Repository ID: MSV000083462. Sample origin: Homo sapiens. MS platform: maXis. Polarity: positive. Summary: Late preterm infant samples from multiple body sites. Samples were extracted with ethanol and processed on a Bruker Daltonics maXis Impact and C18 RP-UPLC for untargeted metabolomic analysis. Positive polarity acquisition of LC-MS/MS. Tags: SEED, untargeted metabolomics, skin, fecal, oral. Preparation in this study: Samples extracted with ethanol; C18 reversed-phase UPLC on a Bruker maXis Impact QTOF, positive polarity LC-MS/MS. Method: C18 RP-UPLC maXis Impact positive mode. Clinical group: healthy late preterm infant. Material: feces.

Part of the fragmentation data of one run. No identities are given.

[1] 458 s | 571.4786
MZ: 85.1038; 89.0626; 99.1195; 113.1348; 127.1522; 133.0899; 134.0937; 163.0806; 177.1177; 178.1242; 183.2166; 271.2737; 315.3024; 327.2106; 371.2379; 372.2407; 553.4490; 554.4469
Relative intensity: 8; 66; 5; 5; 6; 100; 6; 10; 40; 5; 18; 8; 5; 5; 20; 5; 18; 7

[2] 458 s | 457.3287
MZ: 105.0364; 121.1061; 149.0635; 149.1349; 163.0811; 175.1210; 189.1699; 207.1806; 215.1508; 229.1667; 230.1707; 233.1599; 247.1777; 399.3228; 400.3233; 437.3563; 438.3562; 455.3650
Relative intensity: 19; 23; 42; 20; 22; 24; 46; 100; 21; 75; 22; 64; 37; 33; 24; 47; 22; 85

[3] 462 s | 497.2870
MZ: 89.0628; 133.0900; 177.1179; 283.1856; 293.1465; 295.1635; 303.1932; 367.1475; 367.2239; 368.1509; 385.1555; 395.2164; 396.2132; 423.2130; 441.2234; 442.2233; 495.3296; 497.2871
Relative intensity: 2; 3; 2; 2; 2; 2; 3; 4; 2; 2; 1; 4; 1; 2; 16; 3; 1; 100

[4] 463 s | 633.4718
MZ: 133.0888; 261.1154; 262.1227; 317.1880; 318.1883; 335.2005; 336.1988; 337.1149; 409.1399; 410.1420; 508.2206; 630.1931; 630.2579; 630.4383; 631.2584; 631.3058; 631.4352; 633.4728
Relative intensity: 1; 1; 2; 2; 1; 4; 1; 3; 2; 2; 1; 1; 12; 1; 5; 3; 2; 100

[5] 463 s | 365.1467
MZ: 163.0791; 243.1085; 317.1905; 335.2039; 336.2040; 363.2570; 365.1461
Relative intensity: 4; 6; 9; 13; 3; 5; 100

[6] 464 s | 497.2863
MZ: 89.0623; 127.1522; 133.0876; 155.0148; 283.1898; 295.1654; 303.1943; 367.1493; 441.2209; 442.2282; 494.3173; 494.5842; 495.3186; 495.3575; 497.2873
Relative intensity: 8; 4; 5; 6; 3; 3; 5; 5; 15; 4; 3; 5; 4; 6; 100

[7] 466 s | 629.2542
MZ: 89.0615; 133.0898; 163.0781; 177.1170; 261.1183; 262.1274; 287.0985; 293.2216; 317.1880; 335.1985; 337.1186; 409.1354; 410.1421; 415.2645; 507.2129; 611.4830; 627.4123; 629.2539
Relative intensity: 5; 12; 3; 6; 29; 4; 4; 3; 5; 4; 6; 25; 4; 2; 12; 3; 5; 100

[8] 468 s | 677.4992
MZ: 337.1144; 338.1176; 365.1457; 366.1498; 367.1551; 677.4988
Relative intensity: 27; 4; 59; 10; 2; 100

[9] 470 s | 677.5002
MZ: 337.1147; 338.1176; 365.1464; 366.1503; 367.1518; 677.4995
Relative intensity: 46; 9; 100; 19; 3; 88

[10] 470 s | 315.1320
MZ: 105.0363; 106.0383; 149.0639; 150.0673
Relative intensity: 41; 3; 100; 10

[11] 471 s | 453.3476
MZ: 109.1027; 133.0891; 149.0614; 175.1180; 177.1709; 205.1640; 229.1645; 233.1630; 247.1752; 331.2255; 383.3423; 395.2188; 425.3492; 435.3381; 451.2181; 451.2808; 453.3509
Relative intensity: 2; 3; 3; 3; 2; 8; 6; 5; 3; 3; 2; 7; 3; 8; 3; 100; 14

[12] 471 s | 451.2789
MZ: 71.0882; 89.0611; 135.1205; 149.0633; 163.1192; 205.1669; 215.0340; 215.1494; 229.1672; 233.1596; 395.2198; 396.2180; 407.0662; 425.3474; 435.3384; 449.2691; 449.3064; 451.2789
Relative intensity: 2; 4; 2; 3; 2; 8; 4; 3; 5; 6; 8; 2; 2; 2; 5; 2; 3; 100

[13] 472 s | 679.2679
MZ: 337.1137; 338.1177; 365.1454; 366.1491; 367.1506; 677.4978
Relative intensity: 45; 10; 100; 23; 4; 36

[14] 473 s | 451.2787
MZ: 89.0621; 95.0882; 133.0873; 205.1274; 205.1680; 215.1450; 325.2954; 395.2147; 435.3363; 449.2913; 449.3346; 451.2791
Relative intensity: 5; 5; 4; 4; 5; 4; 4; 13; 4; 5; 4; 100

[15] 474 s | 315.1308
MZ: 105.0362; 149.0632; 150.0679
Relative intensity: 40; 100; 10

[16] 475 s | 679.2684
MZ: 337.1142; 338.1186; 363.2618; 365.1459; 366.1497; 367.1540; 367.2035; 368.2065; 677.4990
Relative intensity: 48; 11; 4; 100; 22; 2; 15; 2; 48

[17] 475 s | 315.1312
MZ: 105.0363; 106.0382; 149.0636; 150.0677
Relative intensity: 37; 5; 100; 11

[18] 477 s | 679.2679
MZ: 337.1130; 338.1161; 350.2664; 353.2753; 363.2591; 365.1460; 366.1492; 367.1533; 367.2018; 368.2095; 677.4940
Relative intensity: 47; 11; 5; 7; 3; 100; 20; 2; 11; 2; 32

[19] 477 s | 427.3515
MZ: 85.0302; 95.0874; 127.0790; 183.1231; 197.1364; 311.2987; 367.2022; 381.3222; 382.3258; 427.3483
Relative intensity: 10; 8; 6; 6; 5; 13; 13; 25; 6; 100

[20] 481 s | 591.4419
MZ: 81.0704; 133.0880; 209.1230; 221.1595; 317.1814; 337.1161; 411.3722; 412.3764; 413.3760; 429.3750; 589.3216; 589.4435; 589.6988; 591.4396
Relative intensity: 3; 5; 3; 2; 3; 2; 100; 23; 7; 5; 4; 69; 3; 6

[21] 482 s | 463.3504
MZ: 149.0646; 379.3476; 425.3546; 461.3373; 463.3500
Relative intensity: 10; 6; 9; 100; 87

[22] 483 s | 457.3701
MZ: 135.1194; 147.1202; 173.1362; 175.1531; 187.1538; 189.1707; 191.1852; 203.1835; 215.1490; 403.3492; 419.3417; 421.3553; 422.3592; 437.3527; 438.3557; 439.3690; 440.3722; 455.3632
Relative intensity: 4; 3; 4; 3; 3; 3; 3; 3; 4; 3; 4; 33; 13; 12; 3; 14; 4; 100

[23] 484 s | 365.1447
MZ: 243.1046; 319.2022; 320.2056; 337.1669; 337.2112; 338.2141; 355.2206; 360.2297; 365.1450
Relative intensity: 4; 11; 5; 5; 54; 13; 15; 3; 100

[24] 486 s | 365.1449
MZ: 105.0354; 243.1053; 319.2015; 337.2125; 338.2153; 355.2255; 365.1443
Relative intensity: 5; 5; 7; 27; 6; 4; 100

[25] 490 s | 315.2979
MZ: 69.0718; 83.0872; 93.0714; 95.0871; 97.1033; 105.0358; 107.0881; 109.1041; 111.1197; 121.1040; 135.1199; 139.1151; 149.0635; 149.1363; 150.0670; 163.1518; 247.2481; 265.2612
Relative intensity: 7; 7; 9; 9; 14; 32; 11; 8; 7; 18; 17; 9; 100; 13; 9; 7; 14; 6

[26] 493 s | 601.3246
MZ: 177.0337; 179.0722; 259.0399; 260.0423; 315.1040; 316.1094; 443.1898; 471.1853; 472.1907; 499.2550; 500.2582; 501.2700; 527.2507; 528.2560; 545.2628; 546.2642; 599.4242; 601.3251
Relative intensity: 3; 12; 13; 2; 36; 5; 3; 10; 2; 11; 3; 5; 17; 4; 15; 5; 2; 100

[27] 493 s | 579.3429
MZ: 152.9985; 162.9827; 180.9947; 199.0053; 216.9944; 219.0099; 235.0053; 237.0583; 244.9909; 263.0012; 264.0049; 281.0153; 291.0681; 293.1207; 319.0644; 375.1295; 393.1412; 449.2054
Relative intensity: 7; 8; 50; 13; 7; 8; 35; 8; 20; 100; 9; 3; 3; 4; 12; 4; 6; 7

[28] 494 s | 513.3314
MZ: 510.2977; 511.3665; 513.3313
Relative intensity: 6; 11; 100

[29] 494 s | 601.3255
MZ: 177.0324; 179.0726; 215.0504; 259.0408; 315.1043; 316.1075; 427.1934; 443.1923; 471.1849; 472.1910; 499.2543; 500.2568; 501.2671; 527.2518; 528.2537; 545.2599; 546.2642; 601.3250
Relative intensity: 4; 12; 2; 16; 40; 5; 2; 4; 10; 2; 11; 4; 4; 17; 5; 17; 5; 100

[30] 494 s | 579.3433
MZ: 152.9979; 162.9830; 180.9939; 199.0052; 216.9949; 219.0111; 235.0056; 237.0577; 244.9903; 263.0012; 264.0052; 275.0752; 281.0115; 293.1223; 319.0655; 375.1291; 393.1389; 449.2046
Relative intensity: 8; 8; 45; 8; 7; 8; 28; 9; 20; 100; 9; 4; 4; 4; 13; 5; 5; 6

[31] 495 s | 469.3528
MZ: 121.1037; 146.0634; 149.0625; 149.1346; 159.0954; 171.1073; 188.0752; 189.0779; 205.1041; 307.2734; 411.2061; 411.3258; 453.3563; 466.3656; 466.5421; 467.2726; 467.3635; 467.5465
Relative intensity: 6; 24; 12; 5; 24; 5; 100; 15; 12; 5; 4; 7; 5; 13; 16; 19; 7; 5

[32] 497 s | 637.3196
MZ: 147.1193; 239.0517; 295.1148; 337.0316; 338.0344; 393.0948; 394.0974; 469.1286; 525.1907; 526.1966; 581.2555; 582.2588; 583.2636; 637.3187
Relative intensity: 9; 5; 3; 32; 4; 43; 7; 6; 30; 9; 100; 34; 8; 34

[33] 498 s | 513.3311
MZ: 309.2859; 401.1989; 510.3582; 511.3708; 513.3287
Relative intensity: 2; 1; 2; 8; 100

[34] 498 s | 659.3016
MZ: 337.1122; 345.2159; 363.2309; 657.4689; 659.3032
Relative intensity: 11; 3; 4; 61; 100

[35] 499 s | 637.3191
MZ: 147.1203; 215.1304; 239.0488; 295.1196; 337.0316; 337.1104; 338.0343; 393.0971; 394.0963; 469.1255; 470.1335; 525.1910; 526.1957; 581.2552; 582.2599; 583.2615; 634.4856; 637.3174
Relative intensity: 8; 3; 4; 2; 28; 4; 4; 45; 7; 5; 3; 28; 8; 100; 33; 7; 2; 33

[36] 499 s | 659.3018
MZ: 337.1102; 345.2191; 363.2297; 657.4745; 659.3044
Relative intensity: 19; 6; 7; 83; 100

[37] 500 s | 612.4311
MZ: 109.1034; 117.0937; 283.2726; 337.1110; 609.3539; 609.4218; 610.3581; 612.4282
Relative intensity: 3; 5; 3; 4; 22; 10; 14; 100

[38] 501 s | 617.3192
MZ: 179.0729; 269.1417; 289.9512; 315.1046; 317.1811; 389.1794; 393.9780; 413.9878; 415.9786; 455.9915; 476.0018; 478.0009; 540.0188; 558.0258; 561.2522; 614.4445; 615.4464; 617.3188
Relative intensity: 12; 16; 8; 19; 8; 8; 15; 9; 9; 15; 16; 25; 100; 27; 8; 29; 16; 84

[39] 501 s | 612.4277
MZ: 117.0936; 125.1042; 283.2668; 315.1111; 317.1738; 337.1105; 447.2975; 609.2961; 609.3466; 609.4183; 609.9280; 610.3532; 612.4295
Relative intensity: 5; 2; 4; 2; 2; 2; 2; 1; 8; 2; 2; 5; 100

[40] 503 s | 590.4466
MZ: 87.0464; 99.0834; 108.0875; 115.0769; 117.0943; 137.1113; 157.1229; 175.1397; 180.9921; 215.1332; 233.1799; 331.2216; 365.1481; 587.4279; 588.4310
Relative intensity: 8; 7; 6; 8; 13; 10; 7; 9; 10; 14; 10; 9; 5; 100; 45

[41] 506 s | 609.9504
MZ: 117.0919; 215.1341; 283.2729; 337.1091; 389.2586; 563.3940; 607.4065
Relative intensity: 82; 52; 55; 48; 64; 51; 100

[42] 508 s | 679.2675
MZ: 309.2850; 310.2861; 337.1119; 338.1151; 339.1143; 351.2959; 365.1438; 366.1458; 367.1529
Relative intensity: 4; 2; 59; 11; 2; 4; 100; 23; 3

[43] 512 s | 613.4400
MZ: 311.2875; 317.1793; 337.1124; 610.3544; 610.4604; 611.3584; 611.4155; 611.9160; 613.4415
Relative intensity: 3; 4; 4; 8; 3; 4; 16; 6; 100

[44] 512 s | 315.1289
MZ: 105.0359; 106.0397; 149.0626; 150.0657
Relative intensity: 38; 3; 100; 10

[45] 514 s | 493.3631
MZ: 105.0352; 149.0626; 150.0663; 309.2854; 310.2880; 311.2953; 327.2958
Relative intensity: 13; 100; 10; 83; 20; 3; 2

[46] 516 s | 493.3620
MZ: 97.1025; 105.0343; 149.0628; 150.0663; 161.1374; 265.2604; 309.2306; 309.2855; 310.2884; 327.2975; 337.1124; 491.3051
Relative intensity: 2; 10; 100; 8; 2; 2; 2; 96; 25; 3; 2; 3

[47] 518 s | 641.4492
MZ: 117.0936; 157.1061; 175.1370; 233.1803; 305.1656; 331.2214; 337.1064; 371.2497; 389.2646; 447.3061; 448.3090; 505.3476; 506.3508; 563.3834; 621.4203; 638.4465; 639.4427; 641.4483
Relative intensity: 2; 1; 2; 2; 2; 2; 2; 1; 1; 3; 1; 2; 1; 1; 1; 1; 2; 100

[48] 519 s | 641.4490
MZ: 117.0921; 175.1355; 313.2021; 331.2032; 331.2226; 337.1098; 338.1169; 389.2596; 390.2617; 447.2996; 563.3893; 564.3901; 638.4556; 639.4446; 641.4473
Relative intensity: 2; 2; 2; 2; 2; 2; 2; 2; 2; 3; 3; 2; 2; 5; 100

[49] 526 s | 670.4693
MZ: 99.0847; 117.0917; 175.1376; 233.1823; 282.2863; 337.1149; 447.2988; 505.3351; 667.4341; 667.4829; 667.5207; 668.5253; 670.4688
Relative intensity: 2; 4; 3; 2; 2; 5; 3; 2; 2; 2; 4; 2; 100

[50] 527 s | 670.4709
MZ: 117.0921; 157.1246; 175.1353; 186.1280; 233.1802; 313.1995; 337.1075; 389.2679; 447.3055; 505.3405; 563.3937; 621.4285; 667.4484; 667.5350; 667.9474; 668.4750; 668.5276; 670.4698
Relative intensity: 3; 1; 2; 2; 2; 1; 2; 2; 2; 2; 1; 2; 2; 2; 1; 1; 1; 100

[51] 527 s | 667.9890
MZ: 117.0934; 175.1384; 186.1259; 233.1826; 331.2206; 338.1105; 351.1309; 389.2607; 447.2994; 505.3438; 523.4824; 524.4863; 525.4950; 545.3705; 563.3892; 621.4296; 622.4388; 665.4893
Relative intensity: 100; 99; 65; 59; 32; 29; 29; 57; 53; 49; 94; 64; 28; 26; 34; 34; 28; 28

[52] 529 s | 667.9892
MZ: 117.0921; 157.1085; 175.1358; 186.1266; 215.1446; 233.1814; 255.1691; 313.2051; 331.2154; 337.1111; 371.2480; 389.2606; 447.2979; 505.3408; 523.4789; 524.4858; 563.3895; 621.4384
Relative intensity: 100; 44; 50; 20; 16; 41; 18; 31; 24; 42; 35; 48; 63; 50; 72; 50; 46; 39

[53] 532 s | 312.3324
MZ: 88.0756; 105.0355; 149.0615; 150.0652; 310.3183; 312.3315
Relative intensity: 9; 16; 53; 4; 4; 100

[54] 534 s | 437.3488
MZ: 133.1052; 173.1351; 187.1508; 213.1328; 419.3396; 420.3442; 437.3495
Relative intensity: 1; 1; 1; 2; 3; 1; 100

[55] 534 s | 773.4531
MZ: 184.0780; 337.1101; 338.1138; 459.3317; 460.3362; 461.3386
Relative intensity: 5; 33; 6; 100; 36; 5

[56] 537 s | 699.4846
MZ: 117.0917; 175.1378; 184.0750; 311.2981; 313.2071; 337.1082; 387.2543; 389.2514; 447.2989; 505.3510; 563.3939; 621.4314; 697.4327; 697.4885; 699.4901
Relative intensity: 4; 3; 23; 5; 4; 4; 2; 2; 4; 3; 3; 2; 3; 3; 100

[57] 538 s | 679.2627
MZ: 117.0933; 337.1108; 338.1125; 365.1421; 366.1450; 367.1486; 537.4993
Relative intensity: 2; 47; 8; 100; 21; 3; 3

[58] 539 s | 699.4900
MZ: 117.0922; 133.0881; 157.1077; 175.1342; 184.0775; 233.1778; 255.1557; 313.2045; 331.2145; 337.1121; 389.2596; 447.3045; 448.3017; 505.3439; 563.3825; 621.4305; 697.4785; 699.4878
Relative intensity: 6; 1; 1; 3; 10; 3; 1; 1; 2; 3; 2; 3; 1; 2; 2; 2; 1; 100

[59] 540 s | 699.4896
MZ: 115.0760; 117.0933; 157.1071; 175.1349; 184.0771; 186.1259; 233.1776; 313.2047; 337.1121; 371.2513; 389.2585; 447.3030; 505.3430; 506.3399; 563.3854; 621.4261; 679.4692; 699.4883
Relative intensity: 1; 4; 2; 2; 5; 2; 1; 1; 1; 2; 4; 4; 2; 1; 3; 2; 1; 100

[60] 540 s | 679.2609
MZ: 99.0822; 108.0863; 117.0924; 175.1368; 337.1105; 338.1142; 365.1417; 366.1462; 367.1512; 537.4963; 538.4977
Relative intensity: 2; 3; 3; 4; 50; 9; 100; 23; 3; 7; 3
